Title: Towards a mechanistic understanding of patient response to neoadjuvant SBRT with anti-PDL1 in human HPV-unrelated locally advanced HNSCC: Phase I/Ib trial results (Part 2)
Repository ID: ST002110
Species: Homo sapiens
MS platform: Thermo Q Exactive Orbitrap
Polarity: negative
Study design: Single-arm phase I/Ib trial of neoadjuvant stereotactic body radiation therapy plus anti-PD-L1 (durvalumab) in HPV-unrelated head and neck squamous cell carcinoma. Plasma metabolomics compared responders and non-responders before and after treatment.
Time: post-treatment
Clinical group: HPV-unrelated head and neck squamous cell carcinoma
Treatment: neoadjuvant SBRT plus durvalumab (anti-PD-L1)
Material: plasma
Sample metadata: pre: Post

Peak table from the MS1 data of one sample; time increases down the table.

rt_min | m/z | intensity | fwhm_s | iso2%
0.74 | 836.998 | 7.2e4 | 4 | -
0.74 | 173.103 | 6.4e4 | 10 | -
0.74 | 278.950 | 4.8e4 | 3 | -
0.74 | 268.942 | 4.6e4 | 6 | -
0.74 | 698.932 | 4.4e4 | 3 | -
0.74 | 756.953 | 4.0e4 | 3 | -
0.74 | 876.954 | 3.9e4 | 3 | -
0.74 | 552.928 | 3.9e4 | 4 | -
0.74 | 784.984 | 3.2e4 | 3 | -
0.74 | 238.994 | 3.1e4 | 4 | -
0.74 | 260.976 | 3.0e4 | 4 | -
0.74 | 281.992 | 2.5e4 | 7 | -
0.74 | 388.985 | 1.8e5 | 5 | -
0.74 | 740.980 | 1.7e5 | 4 | -
0.74 | 456.972 | 1.6e5 | 4 | -
0.74 | 470.987 | 1.5e5 | 4 | -
0.74 | 726.964 | 1.4e5 | 4 | -
0.74 | 538.975 | 1.4e5 | 4 | -
0.74 | 630.945 | 1.3e5 | 3 | -
0.74 | 524.959 | 1.3e5 | 4 | -
0.74 | 213.085 | 1.2e5 | 6 | -
0.74 | 320.997 | 1.1e5 | 5 | -
0.74 | 606.963 | 1.0e5 | 4 | -
0.74 | 442.956 | 1.0e5 | 4 | -
0.74 | 822.983 | 9.8e4 | 4 | -
0.74 | 808.968 | 8.7e4 | 3 | -
0.74 | 688.966 | 7.8e4 | 4 | -
0.74 | 712.948 | 7.7e4 | 3 | -
0.74 | 592.947 | 7.6e4 | 4 | -
0.74 | 674.950 | 7.3e4 | 4 | -
0.74 | 566.944 | 6.9e4 | 4 | -
0.74 | 428.940 | 5.8e4 | 4 | -
0.74 | 890.970 | 5.5e4 | 2 | -
0.74 | 904.985 | 5.3e4 | 3 | -
0.74 | 548.979 | 5.1e4 | 5 | -
0.74 | 470.925 | 4.5e4 | 4 | -
0.74 | 534.964 | 4.5e4 | 5 | -
0.74 | 346.938 | 4.3e4 | 4 | -
0.74 | 634.932 | 4.1e4 | 4 | -
0.74 | 716.934 | 3.6e4 | 2 | -
0.74 | 562.993 | 3.6e4 | 4 | -
0.74 | 742.937 | 3.3e4 | 4 | -
0.74 | 838.956 | 3.3e4 | 3 | -
0.74 | 211.008 | 3.2e4 | 3 | -
0.74 | 684.955 | 2.8e4 | 2 | -
0.74 | 607.008 | 2.7e4 | 2 | -
0.74 | 414.925 | 2.6e4 | 4 | -
0.74 | 322.932 | 2.5e4 | 5 | -
0.74 | 621.024 | 2.5e4 | 3 | -
0.74 | 404.935 | 2.4e4 | 3 | -
0.74 | 132.055 | 2.4e4 | 4 | -
0.74 | 158.938 | 2.2e4 | 4 | -
0.74 | 792.971 | 1.8e4 | 2 | -
0.75 | 374.969 | 1.6e5 | 5 | -
0.75 | 548.941 | 1.2e5 | 3 | -
0.75 | 360.953 | 9.4e4 | 4 | -
0.75 | 292.966 | 9.2e4 | 4 | -
0.75 | 510.944 | 8.5e4 | 4 | -
0.75 | 402.938 | 7.9e4 | 4 | -
0.75 | 794.952 | 6.3e4 | 2 | -
0.75 | 616.930 | 6.1e4 | 3 | -
0.75 | 484.941 | 5.7e4 | 5 | -
0.75 | 128.958 | 5.1e4 | 7 | -
0.75 | 648.947 | 4.8e4 | 4 | -
0.75 | 578.931 | 4.8e4 | 4 | -
0.75 | 780.935 | 4.5e4 | 3 | -
0.75 | 660.934 | 4.1e4 | 4 | -
0.75 | 564.916 | 3.0e4 | 2 | -
0.75 | 620.915 | 2.8e4 | 2 | -
0.75 | 336.930 | 1.8e4 | 4 | -
0.75 | 466.938 | 1.2e5 | 3 | -
0.75 | 480.991 | 8.9e4 | 5 | -
0.75 | 348.977 | 7.7e4 | 6 | -
0.75 | 238.931 | 6.5e4 | 5 | -
0.75 | 284.991 | 5.7e4 | 4 | -
0.75 | 199.069 | 5.5e4 | 7 | -
0.75 | 496.928 | 5.5e4 | 3 | -
0.75 | 388.922 | 4.5e4 | 3 | -
0.75 | 764.941 | 4.5e4 | 2 | -
0.75 | 534.926 | 4.3e4 | 4 | -
0.75 | 299.006 | 3.9e4 | 5 | -
0.75 | 366.993 | 3.8e4 | 4 | -
0.75 | 410.987 | 3.7e4 | 3 | -
0.75 | 832.928 | 3.6e4 | 2 | -
0.75 | 520.948 | 3.3e4 | 4 | -
0.75 | 642.981 | 3.2e4 | 2 | -
0.75 | 710.969 | 3.2e4 | 3 | -
0.75 | 778.956 | 3.1e4 | 2 | -
0.75 | 254.944 | 2.9e4 | 5 | -
0.75 | 240.928 | 2.6e4 | 3 | -
0.75 | 363.076 | 2.6e4 | 2 | -
0.75 | 804.896 | 2.6e4 | 2 | -
0.75 | 846.944 | 2.6e4 | 3 | -
0.75 | 646.919 | 2.3e4 | 4 | -
0.75 | 434.981 | 2.3e4 | 2 | -
0.75 | 185.154 | 1.7e4 | 3 | -
0.76 | 384.973 | 1.8e5 | 6 | -
0.76 | 398.988 | 1.7e5 | 4 | -
0.76 | 413.003 | 1.1e5 | 3 | -
0.76 | 384.935 | 8.3e4 | 3 | -
0.76 | 452.961 | 8.3e4 | 4 | -
0.76 | 600.934 | 7.4e4 | 3 | -
0.76 | 546.962 | 6.2e4 | 3 | -
0.76 | 478.974 | 5.9e4 | 3 | -
0.76 | 614.950 | 5.8e4 | 3 | -
0.76 | 628.966 | 5.8e4 | 3 | -
0.76 | 682.938 | 5.7e4 | 3 | -
0.76 | 668.922 | 5.2e4 | 2 | -
0.76 | 696.953 | 4.9e4 | 3 | -
0.76 | 560.978 | 4.7e4 | 3 | -
0.76 | 750.925 | 4.5e4 | 2 | -
0.76 | 170.943 | 3.7e4 | 6 | -
0.76 | 306.919 | 3.7e4 | 5 | -
0.76 | 452.923 | 3.6e4 | 2 | -
0.76 | 381.009 | 3.0e4 | 2 | -
0.76 | 352.978 | 2.6e4 | 3 | -
0.76 | 818.913 | 2.6e4 | 1 | -
0.76 | 400.946 | 2.5e4 | 3 | -
0.76 | 448.996 | 2.2e4 | 6 | -
0.76 | 346.974 | 1.9e4 | 2 | -
0.76 | 548.920 | 1.8e4 | 2 | -
0.77 | 464.959 | 9.6e4 | 3 | -
0.77 | 532.947 | 7.8e4 | 3 | -
0.77 | 396.972 | 7.4e4 | 4 | -
0.77 | 586.919 | 5.8e4 | 3 | -
0.77 | 654.906 | 4.4e4 | 2 | -
0.77 | 736.909 | 3.4e4 | 3 | -
0.77 | 722.893 | 2.9e4 | 2 | -
0.77 | 572.903 | 4.5e4 | 3 | -
0.77 | 173.081 | 2.9e4 | 2 | -
0.77 | 640.890 | 2.2e4 | 1 | -
0.77 | 640.926 | 1.7e4 | 2 | -
0.78 | 248.997 | 1.8e5 | 4 | -
0.78 | 382.956 | 1.5e5 | 3 | -
0.78 | 518.931 | 9.0e4 | 3 | -
0.78 | 450.944 | 9.0e4 | 3 | -
0.78 | 367.098 | 6.2e4 | 3 | -
0.78 | 332.959 | 2.6e4 | 4 | -
0.78 | 572.939 | 2.4e4 | 2 | -
0.78 | 612.896 | 2.4e4 | 2 | -
0.78 | 494.886 | 2.2e4 | 2 | -
0.78 | 504.952 | 2.2e4 | 2 | -
0.78 | 480.933 | 2.0e4 | 1 | -
0.78 | 534.905 | 2.0e4 | 2 | -
0.78 | 460.927 | 1.9e4 | 2 | -
0.78 | 296.963 | 1.7e4 | 6 | -
0.79 | 288.953 | 2.1e5 | 3 | -
0.79 | 295.028 | 1.9e5 | 2 | -
0.79 | 370.957 | 1.7e5 | 4 | -
0.79 | 145.049 | 1.3e5 | 3 | -
0.79 | 314.969 | 1.2e5 | 3 | -
0.79 | 339.067 | 1.2e5 | 2 | -
0.79 | 436.928 | 1.1e5 | 3 | -
0.79 | 353.083 | 8.8e4 | 2 | -
0.79 | 422.912 | 8.8e4 | 2 | -
0.79 | 356.940 | 7.7e4 | 3 | -
0.79 | 504.916 | 7.6e4 | 3 | -
0.79 | 438.945 | 6.3e4 | 4 | -
0.79 | 197.081 | 6.0e4 | 2 | -
0.79 | 490.900 | 5.0e4 | 2 | -
0.79 | 361.049 | 4.9e4 | 2 | -
0.79 | 229.019 | 4.9e4 | 2 | -
0.79 | 544.909 | 4.3e4 | 2 | -
0.79 | 490.936 | 4.1e4 | 3 | -
0.79 | 328.984 | 3.8e4 | 3 | -
0.79 | 261.051 | 3.8e4 | 2 | -
0.79 | 558.924 | 3.7e4 | 2 | -
0.79 | 278.924 | 3.6e4 | 2 | -
0.79 | 375.065 | 3.1e4 | 2 | -
0.79 | 185.081 | 2.8e4 | 2 | -
0.79 | 412.883 | 2.8e4 | 2 | -
0.79 | 424.928 | 2.6e4 | 2 | -
0.79 | 360.928 | 2.5e4 | 3 | -
0.79 | 322.914 | 2.0e4 | 3 | -
0.79 | 234.982 | 2.1e5 | 7 | -
0.79 | 220.965 | 2.1e5 | 3 | -
0.79 | 113.021 | 2.1e5 | 4 | -
0.79 | 354.925 | 2.0e5 | 2 | -
0.79 | 326.930 | 2.0e5 | 3 | -
0.79 | 167.032 | 1.9e5 | 3 | -
0.79 | 368.940 | 1.8e5 | 3 | -
0.79 | 87.044 | 1.2e5 | 5 | -
0.79 | 392.902 | 1.1e5 | 3 | -
0.79 | 246.981 | 1.1e5 | 3 | -
0.79 | 115.919 | 9.9e4 | 3 | -
0.79 | 408.933 | 9.9e4 | 3 | -
0.79 | 394.917 | 8.9e4 | 2 | -
0.79 | 276.908 | 8.9e4 | 3 | -
0.79 | 476.921 | 8.2e4 | 2 | -
0.79 | 225.074 | 8.0e4 | 3 | -
0.79 | 293.062 | 7.0e4 | 3 | -
0.79 | 235.020 | 6.9e4 | 2 | -
0.79 | 462.905 | 6.8e4 | 2 | -
0.79 | 344.896 | 5.1e4 | 2 | -
0.79 | 422.949 | 4.8e4 | 2 | -
0.79 | 302.911 | 4.7e4 | 3 | -
0.79 | 254.926 | 4.5e4 | 5 | -
0.79 | 528.877 | 4.4e4 | 2 | -
0.79 | 81.033 | 4.4e4 | 3 | -
0.79 | 342.963 | 4.3e4 | 3 | -
0.79 | 316.901 | 4.2e4 | 2 | -
0.79 | 474.905 | 4.0e4 | 2 | -
0.79 | 542.892 | 3.6e4 | 2 | -
0.79 | 514.897 | 3.5e4 | 2 | -
0.79 | 354.961 | 3.5e4 | 3 | -
0.79 | 358.912 | 3.5e4 | 3 | -
0.79 | 500.882 | 3.4e4 | 2 | -
0.79 | 530.892 | 3.3e4 | 2 | -
0.79 | 314.927 | 3.0e4 | 16 | -
0.79 | 318.943 | 3.0e4 | 3 | -
0.79 | 342.904 | 3.0e4 | 2 | -
0.79 | 333.055 | 2.9e4 | 2 | -
0.79 | 426.899 | 2.7e4 | 3 | -
0.79 | 384.915 | 2.6e4 | 3 | -
0.79 | 294.939 | 2.6e4 | 5 | -
0.79 | 398.905 | 2.4e4 | 3 | -
0.79 | 278.906 | 2.3e4 | 2 | -
0.79 | 210.936 | 2.3e4 | 2 | -
0.79 | 384.889 | 2.2e4 | 2 | -
0.79 | 410.951 | 2.2e4 | 2 | -
0.79 | 410.891 | 2.2e4 | 2 | -
0.79 | 296.953 | 2.1e4 | 5 | -
0.79 | 145.086 | 2.0e4 | 2 | -
0.79 | 159.065 | 1.8e4 | 3 | -
0.79 | 356.979 | 1.7e4 | 5 | -
0.79 | 203.947 | 1.7e4 | 6 | -
0.79 | 310.968 | 1.6e4 | 7 | -
0.79 | 624.895 | 1.6e4 | 2 | -
0.79 | 280.921 | 1.6e4 | 5 | -
0.80 | 340.946 | 1.6e5 | 3 | -
0.80 | 272.958 | 1.6e5 | 4 | -
0.80 | 128.979 | 9.3e4 | 3 | -
0.80 | 164.956 | 7.5e4 | 10 | -
0.80 | 460.889 | 7.3e4 | 3 | -
0.80 | 234.923 | 7.3e4 | 3 | -
0.80 | 406.917 | 4.6e4 | 3 | -
0.80 | 432.894 | 4.4e4 | 2 | -
0.80 | 248.940 | 3.7e4 | 3 | -
0.80 | 230.986 | 3.4e4 | 5 | -
0.80 | 176.983 | 2.6e4 | 10 | -
0.80 | 498.866 | 2.6e4 | 2 | -
0.80 | 250.910 | 2.6e4 | 4 | -
0.80 | 247.056 | 2.4e4 | 5 | -
0.80 | 340.888 | 2.3e4 | 3 | -
0.80 | 331.039 | 2.2e4 | 3 | -
0.80 | 356.920 | 1.8e4 | 3 | -
0.80 | 330.917 | 1.6e4 | 4 | -
0.80 | 420.933 | 1.5e4 | 2 | -
0.81 | 204.970 | 2.1e5 | 5 | -
0.81 | 324.914 | 1.7e5 | 3 | -
0.81 | 296.919 | 1.5e5 | 4 | -
0.81 | 230.947 | 1.2e5 | 4 | -
0.81 | 274.977 | 1.2e5 | 5 | -
0.81 | 208.921 | 1.1e5 | 3 | -
0.81 | 248.913 | 7.8e4 | 3 | -
0.81 | 92.927 | 7.4e4 | 5 | -
0.81 | 206.928 | 6.4e4 | 4 | -
0.81 | 144.974 | 6.4e4 | 4 | -
0.81 | 364.907 | 6.3e4 | 3 | -
0.81 | 338.930 | 6.2e4 | 4 | -
0.81 | 362.891 | 5.7e4 | 4 | -
0.81 | 142.995 | 5.2e4 | 4 | -
0.81 | 71.012 | 5.1e4 | 4 | -
0.81 | 160.934 | 4.8e4 | 1 | -
0.81 | 94.924 | 4.3e4 | 5 | -
0.81 | 142.948 | 4.2e4 | 3 | -
0.81 | 272.901 | 3.9e4 | 4 | -
0.81 | 446.911 | 3.8e4 | 4 | -
0.81 | 210.918 | 3.8e4 | 4 | -
0.81 | 290.924 | 3.6e4 | 3 | -
0.81 | 274.917 | 3.6e4 | 3 | -
0.81 | 430.878 | 3.5e4 | 2 | -
0.81 | 244.963 | 3.5e4 | 4 | -
0.81 | 314.885 | 3.4e4 | 2 | -
0.81 | 115.000 | 3.3e4 | 4 | -
0.81 | 176.975 | 3.0e4 | 3 | -
0.81 | 380.940 | 3.0e4 | 4 | -
0.81 | 378.922 | 2.6e4 | 4 | -
0.81 | 468.855 | 2.5e4 | 2 | -
0.81 | 132.922 | 2.4e4 | 8 | -
0.81 | 198.892 | 2.3e4 | 6 | -
0.81 | 124.982 | 2.2e4 | 4 | -
0.81 | 352.946 | 1.7e4 | 4 | -
0.81 | 226.931 | 1.7e4 | 4 | -
0.81 | 312.893 | 1.7e4 | 3 | -
0.81 | 470.871 | 1.7e4 | 2 | -
0.81 | 242.980 | 1.5e4 | 2 | -
0.81 | 612.796 | 1.5e4 | 3 | -
0.81 | 224.934 | 1.3e4 | 3 | -
0.81 | 270.943 | 8.1e4 | 5 | -
0.81 | 150.961 | 8.0e4 | 5 | -
0.81 | 74.960 | 6.5e4 | 8 | -
0.81 | 118.950 | 5.3e4 | 4 | -
0.81 | 168.972 | 4.6e4 | 5 | -
0.81 | 402.883 | 3.1e4 | 3 | -
0.81 | 76.957 | 2.5e4 | 9 | -
0.81 | 138.998 | 2.4e4 | 5 | -
0.81 | 328.901 | 1.8e4 | 4 | -
0.81 | 444.894 | 1.8e4 | 3 | -
0.81 | 168.951 | 1.6e4 | 4 | -
0.81 | 120.948 | 1.5e4 | 3 | -
0.84 | 294.904 | 1.0e5 | 4 | -
0.84 | 268.924 | 9.7e4 | 4 | -
0.84 | 334.896 | 9.1e4 | 4 | -
0.84 | 246.898 | 6.1e4 | 5 | -
0.84 | 400.868 | 6.0e4 | 4 | -
0.84 | 310.935 | 5.3e4 | 4 | -
0.84 | 222.936 | 4.8e4 | 5 | -
0.84 | 244.906 | 4.7e4 | 4 | -
0.84 | 182.988 | 4.5e4 | 6 | -
0.84 | 352.862 | 3.2e4 | 4 | -
0.84 | 310.878 | 3.0e4 | 4 | -
0.84 | 376.907 | 2.9e4 | 4 | -
0.84 | 184.967 | 2.7e4 | 4 | -
0.84 | 272.921 | 2.6e4 | 4 | -
0.84 | 350.870 | 2.4e4 | 3 | -
0.84 | 158.943 | 2.4e4 | 7 | -
0.84 | 288.888 | 2.3e4 | 4 | -
0.84 | 416.899 | 1.8e4 | 3 | -
0.84 | 238.884 | 1.7e4 | 5 | -
0.84 | 140.977 | 1.7e4 | 3 | -
0.84 | 392.855 | 1.6e4 | 3 | -
0.84 | 302.864 | 1.5e4 | 3 | -
0.84 | 240.881 | 1.4e4 | 4 | -
0.84 | 416.842 | 1.4e4 | 3 | -
0.84 | 328.879 | 1.4e4 | 3 | -
0.84 | 427.010 | 1.3e4 | 4 | -
0.84 | 394.851 | 1.3e4 | 3 | -
0.84 | 330.880 | 1.3e4 | 3 | -
0.84 | 354.859 | 9.8e3 | 2 | -
0.84 | 304.940 | 8.7e3 | 3 | -
0.84 | 100.984 | 1.9e5 | 9 | -
0.84 | 180.925 | 1.7e5 | 6 | -
0.84 | 122.966 | 1.0e5 | 6 | -
0.84 | 166.956 | 7.4e4 | 6 | -
0.84 | 286.890 | 6.8e4 | 4 | -
0.84 | 220.918 | 6.2e4 | 4 | -
0.84 | 270.960 | 6.0e4 | 7 | -
0.84 | 182.922 | 5.4e4 | 6 | -
0.84 | 164.977 | 5.3e4 | 7 | -
0.84 | 178.933 | 4.2e4 | 4 | -
0.84 | 204.913 | 3.4e4 | 5 | -
0.84 | 248.978 | 3.3e4 | 10 | -
0.84 | 262.929 | 2.9e4 | 5 | -
0.84 | 224.915 | 2.7e4 | 4 | -
0.84 | 222.915 | 2.7e4 | 6 | -
0.84 | 200.954 | 2.5e4 | 6 | -
0.84 | 248.895 | 2.5e4 | 4 | -
0.84 | 184.949 | 2.2e4 | 6 | -
0.84 | 202.953 | 2.2e4 | 3 | -
0.84 | 156.964 | 2.1e4 | 8 | -
0.84 | 194.905 | 2.1e4 | 8 | -
0.84 | 235.987 | 1.8e4 | 3 | -
0.84 | 286.916 | 1.7e4 | 3 | -
0.84 | 262.907 | 1.6e4 | 4 | -
0.84 | 178.902 | 1.5e4 | 9 | -
0.84 | 196.935 | 1.5e4 | 3 | -
0.84 | 118.941 | 1.4e4 | 4 | -
0.84 | 290.902 | 1.3e4 | 3 | -
0.84 | 156.954 | 1.3e4 | 8 | -
0.84 | 264.926 | 1.3e4 | 4 | -
0.84 | 264.908 | 1.3e4 | 4 | -
0.84 | 250.957 | 1.3e4 | 7 | -
0.84 | 116.958 | 1.3e4 | 8 | -
0.84 | 140.932 | 1.2e4 | 6 | -
0.84 | 405.028 | 1.2e4 | 10 | -
0.84 | 96.987 | 1.2e4 | 3 | -
0.84 | 198.936 | 1.2e4 | 2 | -
0.84 | 266.941 | 1.2e4 | 6 | -
0.84 | 392.938 | 1.2e4 | 2 | -
0.84 | 334.930 | 1.2e4 | 4 | -
0.84 | 244.874 | 1.1e4 | 6 | -
0.84 | 151.000 | 1.0e4 | 5 | -
0.84 | 148.982 | 9.4e3 | 3 | -
0.84 | 198.965 | 7.6e3 | 2 | -
0.87 | 99.990 | 5.2e4 | 7 | -
0.88 | 135.030 | 9.4e4 | 2 | -
0.88 | 243.062 | 4.0e4 | 2 | -
0.88 | 202.048 | 3.5e4 | 2 | -
0.88 | 248.054 | 2.7e4 | 2 | -
0.88 | 151.025 | 1.4e4 | 2 | -
0.89 | 198.074 | 1.6e5 | 2 | -
0.89 | 136.890 | 1.6e5 | 9 | -
0.89 | 170.079 | 6.4e4 | 2 | -
0.89 | 162.967 | 5.1e4 | 8 | -
0.89 | 135.893 | 5.0e4 | 9 | -
0.89 | 238.067 | 3.8e4 | 2 | -
0.89 | 212.090 | 3.4e4 | 3 | -
0.89 | 154.927 | 2.0e4 | 9 | -
0.89 | 156.942 | 1.8e4 | 8 | -
0.89 | 104.034 | 1.7e4 | 13 | -
0.89 | 137.891 | 1.7e4 | 9 | -
0.89 | 188.045 | 1.5e4 | 2 | -
0.89 | 252.925 | 1.4e4 | 9 | -
0.89 | 209.079 | 1.3e4 | 4 | -
0.89 | 214.069 | 1.3e4 | 2 | -
0.89 | 188.100 | 1.2e4 | 3 | -
0.89 | 165.055 | 9.0e3 | 12 | -
0.89 | 162.892 | 5.4e4 | 57 | -
0.89 | 161.893 | 2.5e4 | 56 | -
